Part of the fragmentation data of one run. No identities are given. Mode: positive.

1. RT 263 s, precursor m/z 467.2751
115.0526 48
123.1128 35
125.0949 40
140.0636 45
140.1154 43
149.0883 49
163.0090 50
167.0670 43
181.0887 45
183.1007 43
219.1072 31
233.1132 33
250.1497 35
251.1285 28
259.1620 40
263.1585 67
275.1566 39
281.1409 63
287.1761 36
293.1324 43
296.1353 37
306.1809 40
351.2209 54
363.1644 61
365.1902 46
399.1358 43
399.2351 47
399.2629 30
403.2370 49
435.2738 36
449.2578 31
453.3203 31
465.2126 25
465.2426 28
465.2743 30
467.2814 100

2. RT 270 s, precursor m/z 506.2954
83.0506 41
109.0661 37
119.0877 40
131.0838 28
137.1312 51
163.1106 34
164.1160 50
189.0830 37
195.1475 48
197.1242 28
219.1308 41
221.1424 47
227.1290 100
241.1334 32
243.0666 31
245.1400 50
251.1224 34
267.0622 37
282.1319 30
283.1378 32
301.1718 30
308.9667 37
327.1956 33
333.1594 45
363.1759 33
389.2060 35
409.2594 28
433.0745 35
457.2824 37
471.2559 34
471.2933 38
471.9711 34
472.2476 34
487.1772 28
487.3088 32
487.3615 39

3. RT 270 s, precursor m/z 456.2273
101.0555 70
120.9935 61
140.0660 49
143.1080 52
151.1197 45
152.1135 76
179.1066 42
181.0808 40
197.0963 65
211.1418 60
220.0086 8
231.1446 64
249.1353 30
256.1690 45
259.1430 51
261.1084 54
263.0619 74
267.1564 26
268.0930 14
293.0067 34
297.0598 42
307.1663 57
369.0450 35
375.2808 39
377.1470 54
441.3254 50
453.2782 62
456.2242 100

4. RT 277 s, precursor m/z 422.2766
115.0719 74
119.0878 66
123.0446 18
143.1033 60
154.0888 49
199.0043 52
200.0321 52
209.1189 40
211.0985 54
218.1550 47
235.1332 59
259.1527 51
261.1503 67
265.1620 67
269.1325 57
273.1391 61
288.8937 30
288.9267 54
291.9257 40
308.2649 66
313.2024 43
321.1647 47
336.9731 76
357.2450 52
360.2195 30
371.2444 36
371.8383 40
381.1031 53
381.2428 100
382.2060 43
385.2279 52
387.2008 48
389.2180 29
406.2490 43
407.2352 43
407.2794 55

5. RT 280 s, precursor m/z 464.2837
97.0629 56
125.0995 44
140.0661 51
177.1196 49
192.8467 56
213.1108 39
230.9182 35
237.1188 63
241.1460 87
245.1423 51
245.1561 48
246.1386 29
249.1104 39
250.1155 32
251.1415 36
259.1496 38
261.1664 37
263.1653 30
272.1577 32
283.1514 37
305.1386 26
332.1915 34
333.8022 55
346.2912 37
388.2069 35
410.2094 35
410.3020 47
411.2368 37
412.2590 48
427.2243 44
429.2563 100
430.2539 34
447.2465 33
459.2063 39
462.1888 33
462.2615 45

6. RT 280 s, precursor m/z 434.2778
109.0641 32
124.1209 77
143.1033 60
144.0132 29
145.1055 100
149.0934 67
163.1082 65
201.1245 38
217.1022 67
220.9504 63
227.1335 49
229.0069 50
234.1253 49
250.9462 63
261.1600 55
263.1782 29
273.1754 73
279.1880 31
288.9174 51
289.1777 53
314.9287 42
342.0353 74
359.8274 33
375.9129 58
383.1356 56
397.2322 53
399.2356 92
417.1842 76
417.2248 42
417.2776 81
418.2406 53
418.2690 18

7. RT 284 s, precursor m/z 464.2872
99.0530 33
105.0327 35
111.1122 31
141.0724 36
149.0253 74
149.0566 90
149.0811 33
157.1214 44
179.1066 32
180.0390 32
193.0818 77
201.1299 36
206.0056 40
217.1430 35
217.9317 33
218.0785 32
227.1279 100
237.0818 68
243.1626 35
245.1383 39
257.1180 42
293.9567 39
317.1796 39
341.1077 40
342.1305 34
344.3071 33
395.9451 34
408.0296 35
411.2282 46
412.2770 46
428.2723 31
429.2399 45
430.2572 39
431.2519 44
435.2324 34
447.2670 41

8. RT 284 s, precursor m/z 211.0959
89.0589 96
115.0569 34
117.0937 36
134.1054 39
149.0665 100
150.0682 54
167.1030 48
175.1117 41
191.9999 28
195.1224 80
209.1349 55

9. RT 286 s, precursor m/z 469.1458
125.0949 32
127.0793 37
159.0761 41
181.0780 50
187.1143 33
207.1398 51
209.1704 55
223.1333 50
239.1831 51
240.2265 100
249.1885 27
250.1497 43
261.1371 46
267.1530 46
279.1743 30
284.7858 34
291.1755 37
295.1883 37
309.2146 44
336.1047 38
337.1187 43
359.2426 17
365.2775 31
369.0562 38
396.3882 14
399.2469 65
403.1771 33
421.1396 24
435.2654 41
436.2407 42
465.2061 30
466.2572 17
467.2493 33
469.1526 48

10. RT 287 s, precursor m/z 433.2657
109.0993 66
121.0417 32
143.0653 25
151.1320 25
155.0775 32
181.0140 31
191.1361 37
227.1305 100
229.1452 40
239.1711 29
245.1446 50
256.1564 35
289.2114 33
295.0828 32
299.0024 37
301.1443 26
334.2235 25
335.1764 50
349.1974 32
351.2250 32
357.1399 26
362.2523 36
365.2780 34
365.3387 29
366.2817 38
368.0110 23
381.2583 25
381.3554 31
396.2778 25
399.2439 58
399.2951 34
415.2466 27
416.8918 27
417.2572 25
431.2357 25
433.2594 38

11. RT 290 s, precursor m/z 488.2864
97.1041 51
109.0994 46
123.0733 37
137.1314 38
163.1118 100
172.1102 41
187.1147 39
191.1444 58
207.1430 39
210.0976 38
215.1355 54
217.1170 38
227.1282 71
228.1358 56
236.9383 46
245.1398 92
246.1418 94
247.1315 41
250.7510 68
251.1636 44
254.9172 48
261.1408 49
261.1665 41
283.1508 45
286.2139 44
311.1618 36
351.2215 43
422.8515 37
435.3202 37
435.3699 47
451.3213 37
453.2448 65
453.3380 42
471.3394 42
485.2972 48
485.3454 41

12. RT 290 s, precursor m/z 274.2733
87.0453 44
155.0404 51
162.0538 27
209.9680 44
215.0626 53
257.2714 34
274.2766 100

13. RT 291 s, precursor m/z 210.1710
82.0266 31
82.1131 35
84.0811 32
100.0989 100
101.1010 28
120.9629 16
138.1271 28
149.0618 28
165.1369 64
175.0935 31
191.1443 23
193.1338 9
193.9165 21

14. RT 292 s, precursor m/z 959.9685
147.1216 62
179.0668 51
183.1035 39
193.1228 40
249.1354 59
270.9815 46
307.1977 68
412.1966 33
414.2333 33
427.0516 48
445.1718 30
449.2244 35
449.9030 44
496.1475 37
519.9570 50
530.3436 41
564.3042 35
580.2015 35
618.7853 35
629.4080 33
640.8909 35
659.8104 39
678.9584 54
748.1687 36
830.6655 50
843.2547 31
843.4972 37
855.3804 41
877.6520 41
884.5088 47
910.0424 82
928.2980 35
950.4759 31
955.4651 31
956.9958 40
959.9668 100

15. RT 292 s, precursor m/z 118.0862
101.4135 17
118.0866 100

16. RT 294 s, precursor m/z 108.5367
87.0063 6
89.5070 12
98.5120 100

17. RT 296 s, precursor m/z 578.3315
87.0415 87
113.0972 78
115.0761 59
125.0928 89
134.0939 84
135.0810 59
137.1010 68
155.0848 96
177.1142 80
201.0427 61
221.1454 57
226.0113 59
227.1064 82
244.1309 70
309.1676 83
318.1293 66
321.1646 62
331.7024 100
339.1185 62
341.2194 49
343.2457 58
383.0108 75
399.0090 66
406.7739 53
417.2530 54
418.2159 49
429.2275 62
438.8233 64
463.3560 95
481.2979 57
489.2417 62
510.3419 58
527.7281 68
539.3037 57
559.3236 49
575.3180 74

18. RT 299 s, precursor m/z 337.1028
165.1789 58
187.1119 39
188.1494 56
223.1366 61
226.9987 31
237.1311 37
267.0981 47
299.1640 57
301.1858 41
303.1451 33
303.2109 31
303.2455 35
318.1756 45
318.2111 51
319.2794 80
334.3981 20
334.9872 34
335.2529 36
337.0995 100

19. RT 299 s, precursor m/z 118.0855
118.0854 100
118.1265 18

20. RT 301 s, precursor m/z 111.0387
87.0044 100
88.0198 95

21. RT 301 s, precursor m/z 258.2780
97.0647 32
118.0940 21
132.9843 30
139.1100 32
186.1503 24
189.1567 22
197.9175 22
199.9560 20
205.0194 17
211.1388 20
216.9672 17
217.0844 22
237.9120 18
239.1340 20
241.1549 17
241.1796 26
258.2782 100

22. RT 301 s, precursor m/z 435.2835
120.9803 35
121.0394 33
129.0885 40
135.0070 37
157.0915 32
160.9697 33
161.0908 32
181.1422 34
189.1622 45
201.1468 26
229.1329 39
236.9655 11
264.9837 18
273.1947 22
289.1435 30
295.2089 21
322.6981 16
335.2161 20
363.8542 18
381.2230 26
399.1715 19
399.2231 16
399.2549 37
403.2290 4
417.0781 31
417.2567 21
433.2750 25
435.2865 100

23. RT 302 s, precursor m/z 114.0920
92.9876 22
114.0913 100

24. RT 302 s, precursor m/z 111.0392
88.0198 45
98.5129 100
99.5106 11
99.5313 58
108.5352 51

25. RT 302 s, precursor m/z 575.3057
124.0499 28
144.1897 32
153.0909 30
157.0841 30
187.0709 39
189.1076 70
213.1251 49
222.9018 41
227.1278 100
228.1381 31
240.1281 28
241.1395 34
243.0232 40
273.9445 28
285.1475 37
300.9234 31
320.1535 30
343.1830 35
347.1274 31
364.1881 30
369.1940 32
387.2041 94
401.2183 35
429.2514 44
437.2629 34
506.3079 29
515.3568 41
524.3357 30
528.8062 28
529.1217 32
531.1815 28
539.2805 49
548.7718 32
557.3193 35
558.2985 29
572.3784 37

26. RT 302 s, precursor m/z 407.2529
80.9480 24
110.1024 23
121.0396 30
121.1050 35
129.8553 23
140.0683 28
181.0835 37
224.1769 14
229.0729 25
232.1703 23
245.0324 18
245.9824 26
287.0852 20
288.9138 21
307.2289 20
314.2303 16
333.2101 19
347.1718 35
363.1797 23
371.2310 42
372.9429 19
373.2002 18
389.0491 10
389.2457 41
391.2480 23
391.7121 14
405.2716 18
407.2539 100

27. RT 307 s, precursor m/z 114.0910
97.0257 19
114.0902 100

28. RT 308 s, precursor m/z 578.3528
105.0715 67
140.0684 49
171.1038 75
201.1457 55
207.1027 56
211.1273 58
213.1135 100
214.1304 55
219.1396 46
223.1275 46
227.1255 62
245.1419 58
246.1384 54
293.1360 53
327.2459 47
327.9692 52
349.2010 60
350.0113 51
356.0735 53
369.2230 58
373.2287 48
376.9193 58
387.2280 48
401.2437 60
403.2093 46
466.2360 63
507.8613 56
513.2650 56
515.2982 67
525.2952 48
531.1174 59
541.3322 49
542.3086 46
543.3232 69
545.3172 80
561.3281 99

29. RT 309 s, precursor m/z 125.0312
101.0315 100
104.0328 90

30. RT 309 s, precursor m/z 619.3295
97.0628 90
97.0942 54
149.0933 71
163.1360 100
173.1156 71
181.1183 53
211.1100 81
227.1184 65
255.1328 47
267.1727 100
293.9909 88
311.9510 63
333.1993 75
348.2099 49
363.2480 94
370.1764 65
372.7933 56
379.1689 63
389.1159 51
393.2127 56
412.2773 62
415.2372 68
457.2442 60
458.1246 60
463.0137 81
518.8378 51
537.3112 81
555.3391 53
583.3085 57
599.4173 85
602.4519 49
604.4150 74
616.4509 59
617.2797 65
617.3398 65
617.3853 69

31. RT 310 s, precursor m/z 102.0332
79.0156 45
79.0279 16
88.0211 100
88.0460 29
97.0276 59

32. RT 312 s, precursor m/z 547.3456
84.0519 31
96.0529 27
121.1139 25
123.0821 30
172.1075 30
183.1062 35
191.1113 36
208.1799 30
211.0986 33
227.1230 28
228.1232 44
231.1206 34
231.2596 25
241.1984 40
245.1423 30
296.2142 27
301.1961 30
303.0862 38
328.9241 28
359.2409 40
365.1298 26
369.2286 38
373.2273 27
379.2000 36
387.2299 100
388.2225 27
398.1440 44
429.7426 26
437.1884 27
517.0781 38
522.1170 46
526.9842 25
527.0389 31
528.6740 25
529.3319 54
530.3849 32

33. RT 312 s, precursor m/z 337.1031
89.0581 85
123.1152 68
124.1076 74
136.0532 100
181.0515 76
232.1614 75
243.0420 61
253.0510 62
257.1947 76
273.9282 90
281.0945 56
301.1823 54
301.2720 83
303.1485 78
313.1953 65
315.1121 33
316.1399 37
319.1515 79
320.0044 81
323.0485 19

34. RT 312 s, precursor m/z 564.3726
83.0489 47
123.0821 37
125.0995 43
133.0670 41
171.0985 47
197.1326 46
209.0758 39
213.1049 43
217.1403 37
226.8220 50
227.1275 37
245.1415 59
246.1385 39
249.1574 40
255.0504 37
265.1814 41
285.1822 49
301.1788 47
311.0565 45
346.2097 36
349.3349 52
363.1382 37
363.2405 38
364.3173 43
367.2014 46
386.7902 59
387.2372 100
399.2117 41
438.2864 39
443.1776 45
499.3364 59
518.9965 53
527.3721 47
529.3367 77
530.3300 52
547.3431 72

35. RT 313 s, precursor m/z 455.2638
109.0661 38
139.0492 31
143.1033 36
152.8721 5
173.0712 49
177.0455 13
185.0779 24
195.1448 40
239.1282 36
251.0941 45
265.1847 37
292.8945 49
295.1033 41
301.1409 60
318.9207 33
325.1852 48
331.2175 57
339.1040 36
359.2242 20
395.1429 46
397.2083 41
400.3127 54
401.3156 65
409.2315 33
436.9806 51
453.1642 42
453.2482 84
453.2870 50
455.2589 100

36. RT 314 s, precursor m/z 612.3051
135.0764 74
146.1033 76
184.0790 89
228.0631 54
239.9525 82
250.1908 51
253.1078 76
291.0363 65
293.0441 53
317.1337 49
347.1682 71
354.8030 61
369.2399 56
371.1025 53
385.2472 51
409.1750 47
415.2534 65
423.3049 89
435.2368 44
452.1405 54
461.1811 72
471.1855 67
493.1850 46
494.2672 58
539.3452 58
543.3693 47
555.2876 79
573.4360 64
578.2493 57
593.2990 100
605.0309 56
609.3286 72
609.4692 81
610.3038 60
610.3480 76
612.3081 94

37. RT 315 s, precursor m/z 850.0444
107.0821 36
140.0731 41
171.1360 32
177.9830 33
187.1118 24
189.1103 24
243.9352 22
245.0854 30
247.1750 24
315.1579 34
320.9366 27
331.1414 41
365.2664 22
366.1484 29
401.0925 27
411.9584 23
436.2784 26
470.1806 37
521.7671 24
523.2075 26
533.3004 28
564.0066 39
564.1860 26
630.1262 37
672.2307 29
697.3718 25
698.4326 23
724.9214 33
742.3832 24
743.3369 23
760.8752 24
777.4202 28
807.9954 100
831.0491 26
831.4847 23
850.0493 38

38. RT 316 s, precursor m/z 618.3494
107.0842 39
107.9664 36
121.0679 50
140.0707 32
177.1168 34
189.1066 48
193.0840 53
227.1322 87
231.1355 37
244.1246 39
245.1445 36
246.0480 51
246.9281 32
251.2011 32
288.1439 34
309.2113 34
337.1153 48
341.1679 36
387.1811 41
396.2183 33
404.2119 38
412.2288 41
413.2201 62
413.2561 41
415.2241 33
423.2926 46
441.2043 38
465.6610 33
519.3043 46
529.2361 34
567.2972 38
583.3152 68
584.3015 72
601.3270 95
602.3221 52
618.3498 100

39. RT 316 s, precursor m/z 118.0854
91.7134 7
107.5166 14
118.0840 100

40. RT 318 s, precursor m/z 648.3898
140.0684 44
171.1465 60
213.0700 48
214.0898 44
220.0617 45
227.1341 70
241.0779 37
242.2120 37
251.1192 57
263.0813 51
279.1712 41
293.2517 47
318.1790 56
337.1007 46
363.1002 40
370.7656 45
373.2118 38
382.2448 42
383.2131 48
409.1469 43
438.1863 45
455.2612 44
469.2629 43
471.2648 40
475.2245 48
494.1346 51
511.2719 38
533.3464 55
550.3517 53
563.3270 44
571.1343 38
585.3508 39
587.3099 43
602.2031 39
613.2985 86
613.3700 100

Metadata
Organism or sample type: Homo sapiens
Instrument: maXis
Time: week 0.5
Clinical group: healthy
Treatment: personal products before study
Material: skin swab, Arm
Method: C18 positive ESI, maXis Q-TOF
Data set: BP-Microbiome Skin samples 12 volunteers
